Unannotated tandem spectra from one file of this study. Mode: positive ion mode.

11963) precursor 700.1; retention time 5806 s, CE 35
pic 688.6 / 323, pic 687.9 / 374, pic 686.5 / 162, pic 685.1 / 201, pic 684.2 / 275, pic 682.6 / 149, pic 681.6 / 297, pic 680.5 / 147, pic 655.8 / 197, pic 638.2 / 198, pic 636.7 / 181, pic 630.3 / 206, pic 629.6 / 323, pic 628.9 / 564, pic 576.6 / 207, pic 575.5 / 999, pic 455.9 / 276, pic 455.2 / 179

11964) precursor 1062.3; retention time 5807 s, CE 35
pic 1006.2 / 217, pic 996.4 / 993, pic 995.1 / 408, pic 987.9 / 397, pic 985.9 / 268, pic 933.5 / 229, pic 932.5 / 272, pic 898.0 / 346, pic 880.7 / 225, pic 862.9 / 347, pic 775.4 / 290, pic 726.5 / 207, pic 698.1 / 999, pic 693.7 / 202, pic 689.1 / 210, pic 653.6 / 461, pic 635.6 / 269, pic 357.6 / 204

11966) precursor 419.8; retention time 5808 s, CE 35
pic 403.2 / 420, pic 402.3 / 605, pic 401.2 / 999, pic 395.8 / 140, pic 390.9 / 81, pic 375.1 / 92, pic 363.5 / 350, pic 362.6 / 79, pic 361.2 / 70, pic 346.3 / 240, pic 344.9 / 194, pic 330.1 / 131, pic 299.1 / 106, pic 292.9 / 104, pic 292.0 / 75, pic 288.2 / 74, pic 275.0 / 179, pic 231.1 / 95

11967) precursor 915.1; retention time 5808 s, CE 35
pic 896.8 / 266, pic 852.3 / 662, pic 847.2 / 213, pic 841.6 / 303, pic 839.7 / 205, pic 828.9 / 380, pic 803.4 / 422, pic 791.4 / 585, pic 751.6 / 343, pic 695.2 / 675, pic 688.5 / 999, pic 575.5 / 531, pic 485.3 / 353, pic 468.4 / 234, pic 467.2 / 181, pic 460.4 / 537, pic 353.2 / 258, pic 345.4 / 205

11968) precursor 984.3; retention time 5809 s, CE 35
pic 968.9 / 268, pic 968.1 / 999, pic 966.4 / 292, pic 923.3 / 267, pic 917.7 / 215, pic 895.1 / 341, pic 894.2 / 587, pic 890.6 / 224, pic 872.1 / 352, pic 871.2 / 988, pic 834.2 / 227, pic 795.7 / 463, pic 784.8 / 380, pic 759.2 / 495, pic 747.5 / 490, pic 697.3 / 214, pic 568.8 / 225, pic 550.9 / 189

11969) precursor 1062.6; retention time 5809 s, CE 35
pic 1053.6 / 63, pic 1046.9 / 82, pic 1045.6 / 146, pic 1044.6 / 260, pic 1032.6 / 95, pic 995.3 / 57, pic 993.9 / 70, pic 977.7 / 65, pic 975.0 / 81, pic 951.2 / 106, pic 943.6 / 56, pic 843.0 / 68, pic 793.6 / 59, pic 698.2 / 999, pic 653.5 / 540, pic 636.6 / 98, pic 635.4 / 149, pic 453.3 / 79

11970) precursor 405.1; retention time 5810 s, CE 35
pic 396.0 / 67, pic 387.2 / 999, pic 386.2 / 321, pic 381.7 / 68, pic 364.1 / 217, pic 363.1 / 71, pic 362.1 / 119, pic 349.1 / 277, pic 344.2 / 67, pic 331.3 / 82, pic 314.7 / 71, pic 290.0 / 116, pic 287.1 / 346, pic 286.2 / 64, pic 267.9 / 60, pic 248.1 / 65, pic 231.1 / 452, pic 191.0 / 69

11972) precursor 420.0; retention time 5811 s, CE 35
pic 403.2 / 321, pic 402.2 / 821, pic 401.2 / 653, pic 376.6 / 240, pic 364.3 / 122, pic 363.0 / 313, pic 360.1 / 129, pic 354.3 / 144, pic 347.9 / 134, pic 346.2 / 122, pic 345.2 / 326, pic 304.1 / 195, pic 293.0 / 155, pic 287.0 / 149, pic 274.7 / 999, pic 218.0 / 138, pic 148.9 / 153, pic 126.8 / 115

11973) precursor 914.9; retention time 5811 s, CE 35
pic 903.1 / 237, pic 852.2 / 277, pic 841.6 / 212, pic 841.0 / 407, pic 829.1 / 212, pic 827.6 / 154, pic 806.7 / 385, pic 803.5 / 298, pic 798.1 / 258, pic 791.2 / 737, pic 753.0 / 999, pic 751.7 / 447, pic 720.9 / 235, pic 695.1 / 481, pic 688.6 / 752, pic 575.4 / 199, pic 485.5 / 283, pic 460.5 / 275

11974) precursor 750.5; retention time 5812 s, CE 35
pic 739.2 / 439, pic 738.3 / 973, pic 734.6 / 288, pic 733.9 / 511, pic 732.9 / 325, pic 732.3 / 384, pic 665.5 / 999, pic 661.5 / 364, pic 622.1 / 251, pic 565.4 / 578, pic 508.7 / 204, pic 485.4 / 380, pic 475.3 / 495, pic 468.3 / 323, pic 467.3 / 277, pic 440.4 / 228, pic 422.2 / 257, pic 353.1 / 344

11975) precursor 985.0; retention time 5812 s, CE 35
pic 972.5 / 743, pic 971.3 / 186, pic 969.4 / 161, pic 968.5 / 295, pic 967.6 / 545, pic 966.6 / 192, pic 921.2 / 179, pic 915.0 / 346, pic 913.8 / 197, pic 901.0 / 999, pic 898.7 / 173, pic 872.0 / 739, pic 839.4 / 296, pic 834.3 / 583, pic 815.8 / 159, pic 695.5 / 178, pic 588.4 / 290, pic 422.3 / 164

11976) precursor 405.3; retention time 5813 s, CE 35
pic 396.7 / 179, pic 395.7 / 128, pic 388.2 / 284, pic 387.2 / 345, pic 381.6 / 155, pic 364.0 / 422, pic 349.1 / 580, pic 346.1 / 166, pic 345.1 / 110, pic 341.4 / 139, pic 336.1 / 280, pic 332.5 / 115, pic 331.4 / 143, pic 318.1 / 91, pic 289.7 / 92, pic 286.9 / 999, pic 275.1 / 87, pic 231.1 / 708

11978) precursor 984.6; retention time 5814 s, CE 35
pic 971.7 / 73, pic 970.1 / 169, pic 969.0 / 141, pic 967.3 / 66, pic 923.2 / 76, pic 900.7 / 999, pic 895.1 / 63, pic 872.1 / 228, pic 871.3 / 183, pic 862.9 / 55, pic 834.5 / 104, pic 833.8 / 412, pic 795.9 / 85, pic 711.2 / 123, pic 695.0 / 143, pic 667.8 / 56, pic 588.4 / 77, pic 353.4 / 55

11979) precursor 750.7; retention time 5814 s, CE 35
pic 741.4 / 122, pic 738.7 / 999, pic 734.3 / 469, pic 733.5 / 161, pic 732.7 / 308, pic 665.6 / 975, pic 661.7 / 351, pic 621.8 / 204, pic 565.4 / 270, pic 508.6 / 172, pic 485.3 / 242, pic 475.4 / 483, pic 468.3 / 228, pic 467.2 / 319, pic 422.0 / 154, pic 354.1 / 210, pic 353.0 / 223, pic 240.1 / 118

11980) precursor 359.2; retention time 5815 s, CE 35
pic 347.0 / 44, pic 342.2 / 149, pic 341.1 / 290, pic 338.0 / 40, pic 318.0 / 42, pic 316.7 / 212, pic 315.3 / 64, pic 300.7 / 48, pic 299.9 / 57, pic 298.9 / 999, pic 289.1 / 75, pic 288.1 / 98, pic 285.2 / 65, pic 283.2 / 40, pic 271.2 / 71, pic 268.7 / 47, pic 232.0 / 52, pic 208.3 / 44

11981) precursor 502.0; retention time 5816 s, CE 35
pic 484.1 / 999, pic 483.1 / 132, pic 460.3 / 36, pic 455.9 / 50, pic 444.0 / 43, pic 442.1 / 49, pic 441.2 / 44, pic 438.1 / 253, pic 426.1 / 39, pic 411.9 / 79, pic 385.1 / 35, pic 382.0 / 102, pic 373.3 / 41, pic 365.5 / 89, pic 326.2 / 67, pic 290.1 / 51, pic 276.0 / 53, pic 250.0 / 47

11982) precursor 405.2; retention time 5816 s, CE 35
pic 404.9 / 189, pic 395.8 / 281, pic 388.2 / 527, pic 387.1 / 982, pic 381.9 / 208, pic 378.9 / 97, pic 364.0 / 282, pic 349.0 / 816, pic 346.2 / 134, pic 345.2 / 236, pic 336.1 / 206, pic 325.8 / 267, pic 292.2 / 130, pic 290.1 / 150, pic 286.8 / 799, pic 264.3 / 103, pic 231.0 / 999, pic 190.9 / 104

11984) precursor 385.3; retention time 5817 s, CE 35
pic 385.1 / 54, pic 376.2 / 44, pic 367.3 / 590, pic 362.7 / 24, pic 343.0 / 51, pic 329.0 / 24, pic 325.2 / 33, pic 313.1 / 33, pic 312.1 / 36, pic 277.9 / 29, pic 272.9 / 26, pic 265.2 / 47, pic 249.0 / 999, pic 244.9 / 25, pic 237.1 / 30, pic 230.9 / 65, pic 226.6 / 22, pic 118.9 / 91

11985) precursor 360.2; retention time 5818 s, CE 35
pic 360.0 / 347, pic 345.2 / 181, pic 343.0 / 408, pic 342.1 / 999, pic 336.9 / 654, pic 319.0 / 456, pic 317.9 / 499, pic 315.9 / 487, pic 304.3 / 355, pic 301.8 / 201, pic 300.1 / 688, pic 299.0 / 169, pic 290.0 / 250, pic 289.1 / 176, pic 288.0 / 196, pic 285.9 / 362, pic 284.1 / 264, pic 243.9 / 391

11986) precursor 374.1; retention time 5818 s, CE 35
pic 364.8 / 258, pic 358.1 / 493, pic 357.2 / 282, pic 355.9 / 999, pic 351.0 / 555, pic 350.3 / 220, pic 333.1 / 405, pic 332.1 / 341, pic 330.1 / 474, pic 318.3 / 180, pic 316.0 / 260, pic 303.5 / 179, pic 301.8 / 441, pic 300.3 / 176, pic 298.1 / 231, pic 282.2 / 172, pic 246.7 / 310, pic 234.0 / 245

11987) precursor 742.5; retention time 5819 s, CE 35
pic 731.8 / 63, pic 730.7 / 999, pic 730.0 / 24, pic 726.3 / 326, pic 724.2 / 31, pic 722.1 / 41, pic 679.0 / 24

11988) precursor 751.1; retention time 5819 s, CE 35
pic 741.7 / 197, pic 739.0 / 516, pic 733.2 / 539, pic 665.7 / 999, pic 661.4 / 432, pic 657.2 / 169, pic 622.1 / 281, pic 566.2 / 162, pic 565.4 / 351, pic 485.2 / 397, pic 475.5 / 469, pic 468.3 / 396, pic 467.2 / 279, pic 440.3 / 193, pic 422.2 / 170, pic 371.0 / 182, pic 354.2 / 275, pic 353.2 / 288

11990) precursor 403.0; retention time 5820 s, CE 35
pic 403.0 / 95, pic 388.1 / 100, pic 386.2 / 149, pic 385.0 / 999, pic 384.2 / 425, pic 379.8 / 96, pic 361.1 / 145, pic 359.2 / 148, pic 347.2 / 315, pic 343.1 / 185, pic 342.0 / 111, pic 328.3 / 117, pic 310.0 / 123, pic 286.2 / 138, pic 267.0 / 535, pic 261.7 / 334, pic 244.3 / 145, pic 194.9 / 96

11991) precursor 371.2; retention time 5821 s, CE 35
pic 371.0 / 50, pic 355.0 / 999, pic 353.1 / 403, pic 347.7 / 38, pic 329.3 / 35, pic 328.2 / 30, pic 326.4 / 34, pic 317.2 / 43, pic 311.0 / 40, pic 300.9 / 32, pic 260.8 / 31, pic 258.9 / 51, pic 243.0 / 47, pic 235.1 / 27, pic 225.0 / 54, pic 224.1 / 53, pic 214.0 / 47, pic 213.0 / 50

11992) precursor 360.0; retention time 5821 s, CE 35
pic 360.0 / 270, pic 344.7 / 107, pic 343.2 / 297, pic 342.3 / 999, pic 341.2 / 276, pic 336.7 / 308, pic 318.1 / 184, pic 316.2 / 336, pic 299.9 / 319, pic 289.3 / 143, pic 288.1 / 125, pic 286.1 / 236, pic 272.3 / 119, pic 268.2 / 110, pic 267.2 / 108, pic 243.9 / 334, pic 233.9 / 146, pic 226.1 / 166

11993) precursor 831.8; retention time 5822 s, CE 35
pic 820.2 / 209, pic 816.7 / 264, pic 815.2 / 202, pic 814.1 / 541, pic 812.8 / 999, pic 796.8 / 100, pic 787.5 / 279, pic 757.7 / 152, pic 721.3 / 351, pic 703.0 / 77, pic 674.6 / 157, pic 668.7 / 323, pic 639.1 / 139, pic 602.5 / 99, pic 566.1 / 158, pic 371.1 / 106, pic 340.3 / 95, pic 294.1 / 86

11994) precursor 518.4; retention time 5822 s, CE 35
pic 509.4 / 38, pic 503.2 / 36, pic 501.0 / 79, pic 500.1 / 999, pic 475.9 / 94, pic 475.3 / 69, pic 471.9 / 97, pic 462.1 / 132, pic 458.2 / 169, pic 456.8 / 29, pic 456.0 / 187, pic 454.2 / 543, pic 447.1 / 38, pic 442.2 / 64, pic 428.5 / 25, pic 392.1 / 38, pic 341.9 / 27, pic 322.3 / 57

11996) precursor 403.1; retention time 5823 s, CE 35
pic 394.2 / 80, pic 387.9 / 113, pic 385.2 / 999, pic 384.6 / 424, pic 360.2 / 64, pic 359.0 / 88, pic 358.1 / 163, pic 347.0 / 182, pic 343.0 / 63, pic 342.4 / 119, pic 313.8 / 88, pic 286.1 / 69, pic 283.1 / 219, pic 267.2 / 440, pic 266.2 / 109, pic 262.8 / 69, pic 261.9 / 122, pic 249.1 / 72

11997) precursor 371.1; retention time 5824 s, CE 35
pic 371.1 / 78, pic 361.9 / 71, pic 355.1 / 999, pic 353.2 / 483, pic 352.5 / 266, pic 330.3 / 98, pic 329.0 / 43, pic 327.3 / 130, pic 310.9 / 73, pic 297.0 / 44, pic 283.2 / 45, pic 256.9 / 40, pic 242.9 / 59, pic 235.2 / 37, pic 225.1 / 136, pic 223.9 / 79, pic 214.1 / 50, pic 213.1 / 58

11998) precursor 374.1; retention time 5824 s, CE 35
pic 358.1 / 710, pic 357.2 / 245, pic 356.1 / 999, pic 355.3 / 184, pic 350.8 / 739, pic 333.0 / 432, pic 331.5 / 234, pic 330.2 / 406, pic 329.4 / 197, pic 318.1 / 171, pic 316.0 / 337, pic 314.1 / 392, pic 304.0 / 347, pic 302.0 / 556, pic 259.6 / 166, pic 254.0 / 184, pic 246.3 / 224, pic 215.9 / 235

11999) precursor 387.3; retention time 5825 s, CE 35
pic 369.3 / 999, pic 343.1 / 181, pic 327.3 / 96, pic 316.1 / 185, pic 314.9 / 89, pic 313.2 / 106, pic 311.0 / 84, pic 298.2 / 134, pic 297.0 / 125, pic 281.2 / 352, pic 271.0 / 98, pic 268.9 / 87, pic 265.0 / 166, pic 263.1 / 334, pic 245.1 / 80, pic 233.1 / 92, pic 126.9 / 130, pic 118.8 / 178

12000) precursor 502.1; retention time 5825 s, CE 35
pic 501.8 / 46, pic 484.1 / 999, pic 455.9 / 34, pic 442.1 / 50, pic 438.1 / 178, pic 426.1 / 46, pic 412.1 / 70, pic 381.9 / 82, pic 366.1 / 57, pic 343.9 / 58, pic 326.0 / 65, pic 320.1 / 56, pic 302.1 / 45, pic 289.9 / 45, pic 280.1 / 35, pic 276.2 / 50, pic 264.0 / 32, pic 249.9 / 45

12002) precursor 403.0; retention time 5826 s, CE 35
pic 386.2 / 122, pic 385.1 / 999, pic 384.3 / 717, pic 358.2 / 381, pic 347.1 / 357, pic 343.2 / 138, pic 342.3 / 146, pic 339.1 / 142, pic 331.1 / 138, pic 321.9 / 140, pic 304.0 / 132, pic 288.3 / 133, pic 286.1 / 176, pic 283.1 / 309, pic 267.1 / 534, pic 266.1 / 278, pic 265.0 / 207, pic 249.1 / 130

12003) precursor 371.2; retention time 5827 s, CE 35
pic 371.1 / 77, pic 355.1 / 999, pic 353.1 / 291, pic 348.0 / 30, pic 330.0 / 21, pic 329.0 / 30, pic 307.3 / 20, pic 300.8 / 30, pic 285.0 / 22, pic 261.0 / 21, pic 259.0 / 45, pic 235.0 / 28, pic 225.1 / 61, pic 224.1 / 24, pic 213.0 / 31, pic 146.9 / 22

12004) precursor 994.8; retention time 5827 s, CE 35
pic 986.0 / 153, pic 982.3 / 999, pic 933.3 / 150, pic 921.1 / 196, pic 906.7 / 233, pic 887.2 / 163, pic 885.6 / 161, pic 881.9 / 477, pic 880.9 / 212, pic 855.9 / 328, pic 843.9 / 325, pic 832.7 / 251, pic 795.0 / 165, pic 761.3 / 250, pic 759.3 / 156, pic 686.3 / 150, pic 387.0 / 180, pic 383.4 / 216

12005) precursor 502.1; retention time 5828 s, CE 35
pic 501.9 / 43, pic 487.3 / 36, pic 484.0 / 999, pic 483.4 / 138, pic 457.2 / 41, pic 442.0 / 43, pic 438.0 / 255, pic 426.1 / 76, pic 411.9 / 35, pic 382.1 / 101, pic 366.2 / 63, pic 343.6 / 77, pic 326.2 / 52, pic 319.8 / 61, pic 290.1 / 101, pic 287.9 / 37, pic 276.0 / 50, pic 264.1 / 42

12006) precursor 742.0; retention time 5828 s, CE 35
pic 730.4 / 999, pic 726.0 / 432, pic 724.3 / 34, pic 723.4 / 28

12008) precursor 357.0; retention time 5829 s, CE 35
pic 356.8 / 290, pic 341.3 / 96, pic 339.2 / 280, pic 338.3 / 209, pic 316.0 / 107, pic 315.1 / 77, pic 312.8 / 88, pic 297.1 / 162, pic 296.5 / 98, pic 293.5 / 70, pic 287.0 / 999, pic 286.0 / 282, pic 285.0 / 278, pic 283.0 / 144, pic 269.0 / 233, pic 268.1 / 84, pic 267.0 / 122, pic 249.0 / 100

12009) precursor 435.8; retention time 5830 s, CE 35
pic 426.9 / 162, pic 418.3 / 457, pic 417.2 / 999, pic 407.3 / 200, pic 397.1 / 172, pic 391.3 / 189, pic 379.7 / 157, pic 377.2 / 242, pic 375.2 / 149, pic 362.1 / 183, pic 346.0 / 218, pic 344.2 / 187, pic 324.9 / 243, pic 323.0 / 538, pic 321.0 / 206, pic 304.1 / 146, pic 299.3 / 380, pic 288.3 / 157

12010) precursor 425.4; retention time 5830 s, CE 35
pic 408.2 / 132, pic 407.3 / 186, pic 402.0 / 37, pic 384.2 / 34, pic 383.5 / 32, pic 382.1 / 48, pic 380.5 / 48, pic 365.2 / 105, pic 361.5 / 27, pic 349.9 / 30, pic 334.9 / 31, pic 321.1 / 33, pic 318.8 / 24, pic 309.2 / 34, pic 305.3 / 81, pic 290.2 / 107, pic 289.0 / 999, pic 267.2 / 25

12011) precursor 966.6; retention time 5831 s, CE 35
pic 953.8 / 421, pic 951.3 / 632, pic 949.6 / 326, pic 923.2 / 434, pic 907.2 / 502, pic 901.3 / 920, pic 893.9 / 660, pic 890.5 / 662, pic 849.1 / 588, pic 834.4 / 999, pic 807.2 / 506, pic 791.8 / 396, pic 772.1 / 527, pic 765.3 / 262, pic 760.6 / 290, pic 753.4 / 483, pic 733.6 / 273, pic 381.0 / 260

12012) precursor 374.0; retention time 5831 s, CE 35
pic 374.2 / 160, pic 359.3 / 197, pic 358.2 / 502, pic 357.1 / 236, pic 356.3 / 999, pic 355.4 / 495, pic 350.8 / 706, pic 331.9 / 259, pic 330.0 / 255, pic 318.3 / 167, pic 314.0 / 192, pic 303.4 / 195, pic 301.9 / 196, pic 247.1 / 160, pic 233.6 / 180, pic 228.0 / 195, pic 227.1 / 178, pic 216.0 / 188

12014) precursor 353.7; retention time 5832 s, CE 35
pic 344.0 / 82, pic 336.3 / 390, pic 335.2 / 999, pic 330.6 / 64, pic 329.7 / 143, pic 325.8 / 56, pic 312.1 / 219, pic 310.1 / 81, pic 309.2 / 56, pic 295.0 / 61, pic 293.9 / 67, pic 293.1 / 50, pic 283.1 / 256, pic 282.2 / 66, pic 278.0 / 110, pic 277.2 / 53, pic 239.3 / 66, pic 171.1 / 56

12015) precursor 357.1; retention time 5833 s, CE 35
pic 340.2 / 79, pic 339.1 / 435, pic 338.2 / 132, pic 333.8 / 94, pic 315.9 / 126, pic 313.6 / 89, pic 312.3 / 74, pic 297.1 / 184, pic 296.4 / 132, pic 295.4 / 86, pic 293.0 / 114, pic 286.9 / 999, pic 285.9 / 318, pic 284.9 / 242, pic 278.4 / 89, pic 271.1 / 73, pic 269.1 / 408, pic 268.0 / 87

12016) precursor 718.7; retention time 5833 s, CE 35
pic 706.9 / 260, pic 705.7 / 135, pic 705.0 / 267, pic 703.2 / 128, pic 701.1 / 137, pic 676.0 / 204, pic 651.8 / 124, pic 626.1 / 523, pic 597.6 / 143, pic 577.6 / 138, pic 576.4 / 197, pic 575.5 / 999, pic 485.5 / 217, pic 468.4 / 145, pic 467.2 / 183, pic 460.4 / 182, pic 353.2 / 153, pic 345.2 / 141

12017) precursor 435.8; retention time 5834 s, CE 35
pic 426.8 / 510, pic 418.2 / 846, pic 417.3 / 999, pic 407.2 / 278, pic 394.1 / 394, pic 390.1 / 327, pic 375.2 / 463, pic 372.7 / 346, pic 371.2 / 234, pic 365.4 / 304, pic 346.0 / 353, pic 324.0 / 207, pic 323.1 / 268, pic 317.2 / 219, pic 300.4 / 245, pic 299.2 / 340, pic 288.2 / 318, pic 219.0 / 253

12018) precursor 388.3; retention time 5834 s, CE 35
pic 372.5 / 112, pic 371.2 / 414, pic 370.3 / 999, pic 364.9 / 269, pic 360.3 / 133, pic 347.0 / 126, pic 346.1 / 236, pic 344.1 / 200, pic 332.5 / 119, pic 328.1 / 339, pic 324.1 / 121, pic 316.0 / 162, pic 314.1 / 125, pic 271.9 / 130, pic 270.0 / 105, pic 261.0 / 112, pic 248.0 / 107, pic 217.9 / 105

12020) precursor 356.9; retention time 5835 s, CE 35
pic 341.1 / 174, pic 339.1 / 369, pic 338.2 / 750, pic 332.8 / 213, pic 315.1 / 152, pic 313.7 / 151, pic 299.2 / 133, pic 296.9 / 185, pic 296.1 / 842, pic 286.9 / 999, pic 285.9 / 814, pic 284.9 / 425, pic 283.1 / 133, pic 271.1 / 131, pic 269.1 / 307, pic 268.0 / 227, pic 249.1 / 222, pic 171.0 / 129

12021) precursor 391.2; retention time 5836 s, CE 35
pic 381.9 / 138, pic 373.2 / 423, pic 367.7 / 184, pic 349.3 / 154, pic 348.6 / 130, pic 347.2 / 170, pic 332.4 / 170, pic 331.1 / 152, pic 317.6 / 201, pic 303.3 / 133, pic 286.2 / 113, pic 278.9 / 504, pic 274.9 / 106, pic 270.3 / 151, pic 263.1 / 104, pic 260.8 / 105, pic 167.0 / 262, pic 148.9 / 999

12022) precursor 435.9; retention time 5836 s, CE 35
pic 426.8 / 567, pic 418.3 / 999, pic 417.3 / 683, pic 407.8 / 202, pic 394.4 / 184, pic 389.9 / 207, pic 379.1 / 185, pic 377.1 / 147, pic 375.4 / 309, pic 362.6 / 271, pic 361.2 / 152, pic 359.3 / 145, pic 344.5 / 155, pic 320.1 / 156, pic 317.3 / 261, pic 304.1 / 242, pic 299.2 / 356, pic 288.2 / 152

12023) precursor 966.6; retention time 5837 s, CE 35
pic 952.0 / 999, pic 951.1 / 543, pic 950.0 / 127, pic 946.8 / 191, pic 900.8 / 282, pic 889.9 / 166, pic 880.2 / 133, pic 879.5 / 170, pic 839.4 / 252, pic 834.8 / 197, pic 833.2 / 124, pic 816.7 / 136, pic 803.8 / 247, pic 674.3 / 151, pic 669.5 / 139, pic 661.0 / 188, pic 639.9 / 175, pic 622.5 / 167

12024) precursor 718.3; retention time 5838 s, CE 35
pic 709.9 / 192, pic 708.9 / 228, pic 706.3 / 363, pic 705.5 / 603, pic 702.7 / 481, pic 700.7 / 337, pic 698.9 / 363, pic 698.0 / 238, pic 626.0 / 773, pic 597.6 / 212, pic 586.6 / 223, pic 577.6 / 286, pic 575.4 / 999, pic 485.3 / 534, pic 468.4 / 198, pic 466.9 / 268, pic 445.7 / 205, pic 353.1 / 199

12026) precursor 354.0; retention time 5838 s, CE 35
pic 354.0 / 226, pic 339.0 / 122, pic 337.2 / 327, pic 336.2 / 999, pic 335.2 / 589, pic 327.9 / 91, pic 326.2 / 245, pic 312.9 / 179, pic 311.1 / 151, pic 310.4 / 230, pic 294.0 / 174, pic 293.1 / 114, pic 283.3 / 342, pic 282.4 / 126, pic 267.5 / 102, pic 264.0 / 154, pic 209.0 / 135, pic 173.0 / 96

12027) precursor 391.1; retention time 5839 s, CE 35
pic 381.9 / 312, pic 379.3 / 300, pic 373.9 / 474, pic 373.2 / 997, pic 372.5 / 619, pic 367.7 / 610, pic 350.0 / 369, pic 349.1 / 265, pic 348.3 / 344, pic 346.4 / 297, pic 332.2 / 304, pic 317.8 / 297, pic 278.9 / 399, pic 275.0 / 347, pic 273.1 / 287, pic 270.6 / 332, pic 263.0 / 408, pic 148.9 / 999

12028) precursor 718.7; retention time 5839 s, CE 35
pic 709.8 / 315, pic 707.0 / 159, pic 705.3 / 258, pic 704.4 / 245, pic 702.7 / 255, pic 699.4 / 186, pic 676.1 / 174, pic 655.2 / 318, pic 651.5 / 324, pic 635.4 / 169, pic 626.1 / 666, pic 576.5 / 201, pic 575.4 / 999, pic 467.3 / 206, pic 460.2 / 452, pic 422.4 / 167, pic 353.3 / 271, pic 325.2 / 174

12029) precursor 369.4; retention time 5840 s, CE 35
pic 369.0 / 339, pic 352.3 / 639, pic 351.2 / 999, pic 345.8 / 485, pic 328.1 / 144, pic 327.2 / 854, pic 324.9 / 283, pic 308.8 / 183, pic 298.9 / 380, pic 297.9 / 144, pic 295.1 / 199, pic 282.1 / 162, pic 280.9 / 248, pic 241.8 / 150, pic 233.1 / 303, pic 224.0 / 292, pic 215.0 / 175, pic 118.9 / 464

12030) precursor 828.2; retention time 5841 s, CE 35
pic 814.0 / 442, pic 809.7 / 373, pic 793.8 / 946, pic 763.7 / 407, pic 751.3 / 698, pic 748.1 / 152, pic 713.8 / 999, pic 703.8 / 260, pic 700.7 / 119, pic 686.0 / 359, pic 622.2 / 304, pic 615.5 / 221, pic 599.5 / 213, pic 551.5 / 128, pic 531.4 / 142, pic 500.5 / 161, pic 497.6 / 145, pic 485.3 / 288

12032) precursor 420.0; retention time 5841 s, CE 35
pic 410.7 / 193, pic 403.1 / 310, pic 402.4 / 999, pic 401.2 / 849, pic 391.1 / 125, pic 376.1 / 156, pic 374.5 / 168, pic 362.9 / 227, pic 346.3 / 159, pic 345.2 / 324, pic 343.2 / 145, pic 329.4 / 155, pic 299.6 / 134, pic 293.0 / 339, pic 274.9 / 394, pic 274.2 / 226, pic 149.0 / 299, pic 126.7 / 231

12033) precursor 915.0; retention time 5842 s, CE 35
pic 899.5 / 220, pic 870.2 / 384, pic 852.8 / 220, pic 842.6 / 256, pic 841.7 / 347, pic 839.7 / 252, pic 806.4 / 342, pic 803.5 / 373, pic 695.2 / 999, pic 688.6 / 866, pic 686.7 / 253, pic 575.5 / 357, pic 485.4 / 271, pic 468.3 / 191, pic 467.4 / 219, pic 460.4 / 457, pic 450.3 / 333, pic 422.2 / 295

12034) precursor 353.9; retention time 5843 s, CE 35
pic 337.2 / 175, pic 336.2 / 409, pic 335.3 / 999, pic 329.8 / 106, pic 312.3 / 157, pic 311.4 / 152, pic 309.3 / 77, pic 294.0 / 79, pic 283.2 / 324, pic 282.1 / 81, pic 279.8 / 149, pic 277.9 / 57, pic 268.4 / 70, pic 267.5 / 57, pic 266.1 / 62, pic 264.0 / 101, pic 249.4 / 85, pic 162.9 / 58

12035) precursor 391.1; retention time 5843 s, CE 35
pic 390.8 / 880, pic 381.8 / 271, pic 374.1 / 425, pic 373.5 / 999, pic 372.8 / 576, pic 372.2 / 477, pic 370.2 / 291, pic 367.8 / 572, pic 347.2 / 711, pic 333.1 / 642, pic 330.1 / 253, pic 329.3 / 258, pic 279.1 / 645, pic 272.9 / 311, pic 262.1 / 262, pic 247.1 / 295, pic 191.0 / 291, pic 148.9 / 899

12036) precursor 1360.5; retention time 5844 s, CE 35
pic 1346.7 / 199, pic 1342.0 / 999, pic 1292.1 / 53, pic 1282.5 / 584, pic 1272.9 / 115, pic 1217.8 / 612, pic 1181.4 / 180, pic 1179.8 / 288, pic 1130.4 / 535, pic 1112.3 / 624, pic 1072.2 / 262, pic 827.9 / 109, pic 759.6 / 175, pic 728.6 / 124

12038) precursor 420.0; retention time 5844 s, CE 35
pic 420.3 / 158, pic 403.2 / 801, pic 402.2 / 999, pic 401.3 / 662, pic 395.6 / 115, pic 377.1 / 160, pic 376.3 / 240, pic 375.3 / 140, pic 363.2 / 389, pic 360.3 / 205, pic 359.2 / 177, pic 346.2 / 187, pic 345.3 / 220, pic 293.3 / 220, pic 288.0 / 121, pic 275.0 / 303, pic 274.3 / 167, pic 126.8 / 144

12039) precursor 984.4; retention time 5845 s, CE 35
pic 973.4 / 581, pic 970.8 / 999, pic 967.8 / 607, pic 966.5 / 958, pic 965.1 / 598, pic 963.9 / 350, pic 940.2 / 278, pic 911.4 / 325, pic 900.7 / 921, pic 822.6 / 457, pic 816.6 / 538, pic 750.2 / 358, pic 745.6 / 585, pic 615.6 / 498, pic 571.7 / 254, pic 566.5 / 237, pic 499.7 / 235, pic 402.6 / 264

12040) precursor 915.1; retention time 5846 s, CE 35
pic 903.0 / 332, pic 897.5 / 370, pic 852.6 / 384, pic 851.9 / 250, pic 842.3 / 504, pic 827.4 / 266, pic 806.9 / 402, pic 803.7 / 446, pic 754.3 / 275, pic 753.2 / 352, pic 695.7 / 289, pic 694.9 / 999, pic 688.6 / 600, pic 670.4 / 255, pic 576.5 / 251, pic 575.5 / 666, pic 467.3 / 459, pic 460.3 / 256

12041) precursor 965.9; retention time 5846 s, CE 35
pic 952.5 / 378, pic 951.6 / 999, pic 949.6 / 184, pic 948.4 / 323, pic 947.0 / 243, pic 904.5 / 348, pic 893.7 / 510, pic 891.6 / 600, pic 884.4 / 321, pic 844.4 / 451, pic 837.6 / 351, pic 831.2 / 400, pic 819.6 / 216, pic 812.4 / 222, pic 753.7 / 431, pic 731.6 / 454, pic 688.3 / 344, pic 614.4 / 454

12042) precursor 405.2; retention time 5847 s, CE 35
pic 404.9 / 125, pic 388.1 / 374, pic 387.2 / 999, pic 386.3 / 288, pic 381.7 / 299, pic 364.0 / 140, pic 362.7 / 151, pic 361.8 / 162, pic 361.0 / 235, pic 349.1 / 521, pic 347.3 / 160, pic 344.7 / 175, pic 332.9 / 186, pic 301.2 / 130, pic 286.8 / 662, pic 281.3 / 132, pic 247.1 / 140, pic 231.0 / 534

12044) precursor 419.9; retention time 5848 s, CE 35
pic 403.2 / 567, pic 402.5 / 999, pic 401.9 / 129, pic 401.1 / 595, pic 399.4 / 167, pic 376.2 / 316, pic 374.1 / 128, pic 362.9 / 563, pic 361.3 / 246, pic 360.4 / 249, pic 359.6 / 219, pic 346.2 / 145, pic 345.4 / 196, pic 330.9 / 151, pic 330.0 / 440, pic 276.4 / 167, pic 274.3 / 180, pic 265.1 / 153

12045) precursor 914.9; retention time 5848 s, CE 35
pic 903.0 / 322, pic 900.2 / 268, pic 897.7 / 252, pic 871.0 / 230, pic 842.0 / 359, pic 829.1 / 407, pic 804.4 / 260, pic 803.6 / 394, pic 791.7 / 679, pic 752.1 / 505, pic 695.6 / 480, pic 694.9 / 415, pic 689.5 / 346, pic 688.5 / 999, pic 576.5 / 298, pic 575.3 / 256, pic 485.2 / 257, pic 460.4 / 480

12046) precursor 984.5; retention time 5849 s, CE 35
pic 984.5 / 370, pic 968.9 / 225, pic 967.7 / 351, pic 966.6 / 384, pic 940.5 / 356, pic 915.1 / 201, pic 901.4 / 526, pic 900.7 / 999, pic 871.0 / 266, pic 861.6 / 332, pic 834.6 / 203, pic 802.4 / 493, pic 703.9 / 200, pic 692.1 / 169, pic 588.5 / 465, pic 510.0 / 223, pic 467.4 / 172, pic 408.6 / 206

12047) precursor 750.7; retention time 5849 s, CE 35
pic 738.6 / 999, pic 737.8 / 173, pic 736.7 / 253, pic 734.3 / 499, pic 732.9 / 659, pic 666.0 / 374, pic 665.3 / 559, pic 661.4 / 597, pic 622.0 / 233, pic 565.5 / 576, pic 485.3 / 475, pic 475.4 / 545, pic 468.2 / 285, pic 467.2 / 334, pic 440.6 / 177, pic 371.1 / 186, pic 354.3 / 237, pic 353.2 / 180

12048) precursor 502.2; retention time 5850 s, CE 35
pic 492.0 / 56, pic 485.7 / 70, pic 484.0 / 999, pic 483.2 / 57, pic 455.8 / 44, pic 438.0 / 485, pic 426.2 / 126, pic 412.0 / 73, pic 385.5 / 66, pic 382.0 / 198, pic 366.2 / 92, pic 352.2 / 47, pic 348.0 / 44, pic 343.8 / 80, pic 326.2 / 61, pic 289.8 / 75, pic 288.0 / 55, pic 250.0 / 66

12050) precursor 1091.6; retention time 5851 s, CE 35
pic 1091.3 / 287, pic 1079.7 / 573, pic 1072.6 / 968, pic 1033.2 / 307, pic 936.4 / 627, pic 928.0 / 555, pic 908.3 / 646, pic 902.0 / 250, pic 860.8 / 999, pic 853.6 / 667, pic 848.2 / 367, pic 815.7 / 810, pic 762.8 / 519, pic 737.5 / 866, pic 640.3 / 400, pic 494.3 / 424, pic 486.4 / 355, pic 465.4 / 270

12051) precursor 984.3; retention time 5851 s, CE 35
pic 972.8 / 321, pic 970.2 / 260, pic 968.0 / 862, pic 967.0 / 327, pic 966.1 / 999, pic 939.5 / 500, pic 903.4 / 136, pic 901.1 / 481, pic 876.0 / 158, pic 871.7 / 237, pic 852.9 / 345, pic 849.5 / 249, pic 825.9 / 185, pic 823.1 / 147, pic 802.5 / 226, pic 636.3 / 137, pic 468.3 / 280, pic 353.3 / 183
